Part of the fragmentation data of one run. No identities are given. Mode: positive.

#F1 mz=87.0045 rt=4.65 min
<mz_array>53.0030 55.9352 56.9656 58.9619 59.0499 69.0705 72.9377 77.9996 87.0044</mz_array>
<intensity_array>9 2 2 1 3 100 50 5 19</intensity_array>

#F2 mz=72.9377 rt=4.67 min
<mz_array>53.0395 53.9890 55.0550 55.9352 58.0421 61.0111 62.9904 72.9377</mz_array>
<intensity_array>1 1 29 15 1 4 2 100</intensity_array>

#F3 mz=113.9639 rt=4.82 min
<mz_array>72.9377 90.9481 108.9586 113.9640</mz_array>
<intensity_array>100 34 1 13</intensity_array>

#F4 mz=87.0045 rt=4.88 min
<mz_array>53.0030 55.9351 58.9618 67.0549 69.0706 71.9407 72.9378 77.9992 79.8979 87.0046</mz_array>
<intensity_array>8 2 2 2 100 2 52 7 2 25</intensity_array>

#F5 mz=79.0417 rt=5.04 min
<mz_array>50.7975 51.0237 53.0028 53.0394 56.9656 57.9356 58.5053 61.0114 62.0192 63.9985 67.5106 71.4097 74.9383 76.5157 76.5849 77.0392</mz_array>
<intensity_array>4 14 6 50 63 9 36 28 7 100 38 3 8 13 3 13</intensity_array>

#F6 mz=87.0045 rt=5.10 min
<mz_array>53.0030 55.9351 56.9657 58.9617 67.0548 69.0706 72.9378 74.9982 77.9993 87.0046</mz_array>
<intensity_array>9 3 2 2 3 100 51 3 5 19</intensity_array>

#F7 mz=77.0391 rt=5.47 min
<mz_array>50.0159 51.0237 51.5891 53.0394 55.0188 58.8066 62.0203 70.9426 77.0392</mz_array>
<intensity_array>16 100 1 28 3 1 1 4 35</intensity_array>

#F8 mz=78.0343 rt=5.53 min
<mz_array>50.0159 51.0237 52.0190 55.9351 72.9377 78.0344</mz_array>
<intensity_array>18 91 4 2 21 100</intensity_array>

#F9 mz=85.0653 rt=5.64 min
<mz_array>53.0393 55.0550 56.9656 57.0344 57.0707 67.0550 71.9525 85.0654</mz_array>
<intensity_array>3 14 100 1 2 3 56 13</intensity_array>

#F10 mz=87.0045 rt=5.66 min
<mz_array>53.0031 55.9352 58.0051 58.9615 59.0498 67.0552 69.0706 72.9378 73.9486 77.9993 87.0046</mz_array>
<intensity_array>7 5 2 3 3 3 100 57 2 6 32</intensity_array>

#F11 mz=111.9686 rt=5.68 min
<mz_array>70.0658 70.9424 84.0814 88.9529 89.0028 89.9399 92.0301 98.9486 111.9689</mz_array>
<intensity_array>22 100 2 45 3 2 3 2 15</intensity_array>

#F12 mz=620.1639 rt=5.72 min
<mz_array>92.0053 106.0290 114.0121 120.0446 124.0396 166.0497 188.0456 228.0656 238.0882 258.7843 330.0382 406.3055 597.1606 608.1437</mz_array>
<intensity_array>5 25 5 100 24 25 4 7 5 6 30 4 5 5</intensity_array>

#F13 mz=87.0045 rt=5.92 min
<mz_array>53.0030 55.9351 56.9654 58.9613 59.0500 67.0548 69.0705 72.9377 77.9996 87.0045</mz_array>
<intensity_array>6 3 2 2 3 3 100 57 3 21</intensity_array>

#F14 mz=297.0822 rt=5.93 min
<mz_array>266.9979 281.0504 283.0307 295.2061</mz_array>
<intensity_array>12 100 43 10</intensity_array>

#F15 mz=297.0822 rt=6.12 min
<mz_array>90.0089 279.1692 281.0507 283.0309</mz_array>
<intensity_array>10 13 100 57</intensity_array>

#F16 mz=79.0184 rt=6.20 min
<mz_array>51.0237 53.0029 53.0394 54.1572 55.0187 55.2981 56.7438 56.9656 57.9356 58.5054 61.0115 62.0192 62.9907 63.9984 66.9119 67.5106 72.9376 74.9382 76.5157 77.0392 77.2828 79.0218</mz_array>
<intensity_array>6 4 32 2 2 2 2 44 5 18 26 9 4 73 2 23 3 5 6 5 2 100</intensity_array>

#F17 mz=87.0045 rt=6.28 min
<mz_array>53.0030 55.9352 56.9656 58.9615 59.0497 61.0212 62.9186 67.0549 69.0705 72.9377 77.9993 87.0046</mz_array>
<intensity_array>8 4 2 3 2 1 2 2 100 44 5 21</intensity_array>

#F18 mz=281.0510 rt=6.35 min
<mz_array>67.0274 72.0815 73.0476 85.0289 91.0579 115.9832 184.0710 266.9992 281.0506</mz_array>
<intensity_array>6 6 10 14 8 6 7 20 100</intensity_array>

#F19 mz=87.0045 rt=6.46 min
<mz_array>53.0029 55.9350 58.9615 59.0499 69.0705 69.8831 72.9377 77.9993 87.0044</mz_array>
<intensity_array>5 3 2 3 100 2 47 6 22</intensity_array>

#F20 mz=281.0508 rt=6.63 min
<mz_array>50.9584 72.0815 73.0474 74.0063 91.0580 91.8770 117.8554 119.0687 191.8094 265.0199 266.9993 281.0508</mz_array>
<intensity_array>6 9 11 7 11 7 8 10 8 9 16 100</intensity_array>

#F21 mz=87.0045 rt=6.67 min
<mz_array>53.0029 56.9652 57.0706 58.9616 59.0497 64.9530 67.0548 69.0705 72.9377 77.9994 87.0045</mz_array>
<intensity_array>8 3 2 3 2 2 2 100 55 4 20</intensity_array>

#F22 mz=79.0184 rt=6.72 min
<mz_array>51.0237 53.0030 53.0394 56.9655 57.9356 58.5053 60.3130 61.0114 62.0191 62.9904 63.9985 67.5106 72.9375 74.9381 76.5158 77.0392 79.0218</mz_array>
<intensity_array>6 4 39 33 5 15 2 23 7 2 81 19 4 6 9 11 100</intensity_array>

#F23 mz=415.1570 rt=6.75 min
<mz_array>54.9476 62.9700 86.0973 169.0104 269.1357 285.0950 409.4312 415.1566</mz_array>
<intensity_array>3 3 4 5 23 19 3 100</intensity_array>

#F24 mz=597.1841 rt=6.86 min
<mz_array>55.0549 83.0497 92.0499 120.0446 136.0758 138.0551 202.0863 228.0665 307.0579</mz_array>
<intensity_array>2 11 1 100 2 1 10 4 1</intensity_array>

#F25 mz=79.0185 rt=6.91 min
<mz_array>50.0160 50.9547 51.0237 53.0030 53.0394 54.5859 56.8325 56.9100 56.9656 57.9355 58.4310 58.5054 61.0113 62.0192 62.9907 63.9985 67.5106 70.0132 72.9378 73.2807 74.9381 76.5158 77.0391 79.0218</mz_array>
<intensity_array>2 1 4 3 29 2 1 2 59 5 1 22 21 5 3 80 38 2 3 2 5 11 4 100</intensity_array>

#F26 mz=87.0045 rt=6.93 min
<mz_array>53.0030 55.9353 58.9617 59.0497 67.0551 69.0706 72.9378 77.9992 87.0046</mz_array>
<intensity_array>11 3 3 2 2 100 50 4 27</intensity_array>

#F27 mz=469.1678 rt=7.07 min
<mz_array>61.0176 86.0782 86.0973 92.0304 144.0406 166.2104 205.8650 227.0834 291.0842 306.1077 307.1150 342.1923 469.1674</mz_array>
<intensity_array>5 5 7 6 5 5 6 6 13 34 22 5 100</intensity_array>

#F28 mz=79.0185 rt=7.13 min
<mz_array>51.0237 53.0029 53.0394 56.9656 57.0261 57.9355 58.5054 60.9872 61.0114 62.0192 62.9907 63.9985 67.5106 72.9379 73.9386 74.9383 76.5158 77.0392 79.0218</mz_array>
<intensity_array>5 4 27 56 1 6 25 2 21 4 2 79 32 2 2 5 13 5 100</intensity_array>

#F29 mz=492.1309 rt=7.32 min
<mz_array>69.0702 97.0288 98.9845 182.0495 194.0494 250.1120</mz_array>
<intensity_array>2 2 2 43 17 100</intensity_array>

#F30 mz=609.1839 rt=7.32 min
<mz_array>55.0550 58.9295 73.9977 83.0498 108.1281 109.0287 120.0446 152.8860 166.0864 202.0870 374.1586 395.0940</mz_array>
<intensity_array>3 2 3 21 2 4 100 3 14 12 4 3</intensity_array>

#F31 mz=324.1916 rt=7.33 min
<mz_array>56.9865 108.9543 121.0650 161.0231 221.1653 236.1758 236.1991 238.1915 278.1860 282.1808 324.1906</mz_array>
<intensity_array>4 5 5 5 17 100 7 5 44 45 52</intensity_array>

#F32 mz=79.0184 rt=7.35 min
<mz_array>51.0237 52.9500 53.0029 53.0394 53.5723 56.9656 57.9356 58.5054 61.0114 62.0191 62.9906 63.9985 67.5106 68.0083 69.5928 72.9378 74.9381 76.5157 77.0392 79.0219</mz_array>
<intensity_array>6 1 5 29 1 60 6 30 26 6 3 87 34 2 2 2 4 6 5 100</intensity_array>

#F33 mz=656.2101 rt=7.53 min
<mz_array>81.0704 95.0860 99.0808 109.0287 121.0286 123.0806 136.0757 141.0911 159.1018 225.0157 247.0600 347.0892</mz_array>
<intensity_array>3 2 18 2 100 2 3 4 2 5 14 1</intensity_array>

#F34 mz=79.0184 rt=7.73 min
<mz_array>50.5413 51.0236 53.0030 53.0394 56.9655 57.9355 58.2445 58.5053 59.3209 61.0114 62.0192 62.9905 63.9984 67.1268 67.5105 68.5175 72.9377 74.9381 76.5157 77.0392 79.0218</mz_array>
<intensity_array>2 6 4 27 39 4 2 21 2 19 4 3 76 2 26 2 3 5 12 5 100</intensity_array>

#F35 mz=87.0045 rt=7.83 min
<mz_array>53.0029 55.9351 58.9615 59.0498 63.0320 69.0705 72.9377 77.9993 87.0045</mz_array>
<intensity_array>8 4 4 3 2 100 49 4 23</intensity_array>

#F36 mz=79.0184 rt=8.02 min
<mz_array>50.0970 51.0236 53.0029 53.0394 56.9656 57.9355 58.5054 59.8051 60.0499 61.0114 62.0191 63.9984 67.5106 67.8505 72.7436 72.9380 74.9381 76.5156 77.0392 79.0218</mz_array>
<intensity_array>3 8 8 48 48 5 19 3 2 21 4 73 34 2 2 3 4 15 11 100</intensity_array>

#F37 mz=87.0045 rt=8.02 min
<mz_array>53.0031 55.9352 55.9557 59.0500 69.0705 71.9409 72.9378 77.9994 82.9018 87.0045</mz_array>
<intensity_array>9 4 2 3 100 3 51 6 2 25</intensity_array>

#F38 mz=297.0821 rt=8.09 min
<mz_array>53.9815 59.0325 65.9430 131.1283 246.2215 281.0499 283.0310</mz_array>
<intensity_array>14 13 16 15 17 100 61</intensity_array>

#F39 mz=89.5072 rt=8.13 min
<mz_array>55.9351 60.9582 71.9299 72.0815 72.9378 74.9982 75.0781 77.9993 87.0046</mz_array>
<intensity_array>8 7 49 6 75 6 4 34 100</intensity_array>

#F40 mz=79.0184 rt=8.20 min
<mz_array>50.7747 51.0235 53.0029 53.0394 56.9655 57.9356 58.5053 60.1469 60.7486 61.0113 62.0191 63.9984 67.5105 74.9380 76.5157 77.0391 79.0217</mz_array>
<intensity_array>2 5 4 24 51 5 26 2 2 21 6 77 38 8 11 10 100</intensity_array>

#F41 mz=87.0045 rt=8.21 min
<mz_array>53.0030 58.9615 67.0548 69.0705 71.0650 72.9378 77.0212 77.9992 87.0045</mz_array>
<intensity_array>6 2 4 100 2 49 2 4 16</intensity_array>

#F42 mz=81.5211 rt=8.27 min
<mz_array>53.0030 53.0394 54.0347 56.9656 65.0392 66.0472 79.0548</mz_array>
<intensity_array>4 26 1 30 4 2 100</intensity_array>

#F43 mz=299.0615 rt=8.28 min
<mz_array>77.8999 86.0967 207.2427 220.8489 281.0500 299.0618</mz_array>
<intensity_array>5 8 8 6 17 100</intensity_array>

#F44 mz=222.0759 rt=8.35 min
<mz_array>81.0342 124.0394 222.0769</mz_array>
<intensity_array>22 100 21</intensity_array>

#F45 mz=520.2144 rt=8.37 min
<mz_array>56.9147 81.0345 86.0968 99.0811 105.9748 121.0653 171.9440 190.0840 244.1198 258.0740 290.1000 402.1523 420.1611 520.2134</mz_array>
<intensity_array>2 2 4 3 3 3 3 8 3 5 45 100 7 19</intensity_array>

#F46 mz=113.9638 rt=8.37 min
<mz_array>72.9378 90.9482 108.9585 113.9640</mz_array>
<intensity_array>100 39 1 13</intensity_array>

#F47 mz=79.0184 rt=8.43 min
<mz_array>51.0237 53.0030 53.0394 56.9655 57.9355 58.5053 59.3821 61.0113 61.4139 62.0192 63.9984 66.1813 67.5105 74.9380 76.5157 77.0392 79.0218</mz_array>
<intensity_array>4 4 29 51 7 27 2 20 2 6 68 2 41 5 10 9 100</intensity_array>

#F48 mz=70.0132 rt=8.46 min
<mz_array>56.9655 57.1508 57.9356 58.5053 59.5171 66.4388 67.1050 67.5105 68.0504</mz_array>
<intensity_array>100 1 3 43 1 1 1 61 2</intensity_array>

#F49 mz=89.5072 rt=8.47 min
<mz_array>55.9351 71.9300 72.0814 72.9378 74.9981 77.9995 86.0719 87.0045</mz_array>
<intensity_array>10 34 5 80 5 18 3 100</intensity_array>

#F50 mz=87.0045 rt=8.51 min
<mz_array>53.0030 54.0590 67.0548 69.0706 72.9377 77.9993 87.0045</mz_array>
<intensity_array>8 3 4 100 48 6 22</intensity_array>

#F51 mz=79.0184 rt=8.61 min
<mz_array>51.0237 53.0030 53.0394 56.9655 57.9354 58.5053 59.7426 61.0113 62.0192 63.9984 67.5105 67.8211 71.0612 74.9384 76.5158 77.0391 79.0218</mz_array>
<intensity_array>5 5 22 78 4 37 3 22 7 91 51 2 2 3 23 3 100</intensity_array>

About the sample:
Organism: Caenorhabditis elegans
Instrument: Q Exactive HF
Sample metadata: method: MS2 acquisition: top5; genotype: wild type (N2); material: worm body (endo-metabolome)
Data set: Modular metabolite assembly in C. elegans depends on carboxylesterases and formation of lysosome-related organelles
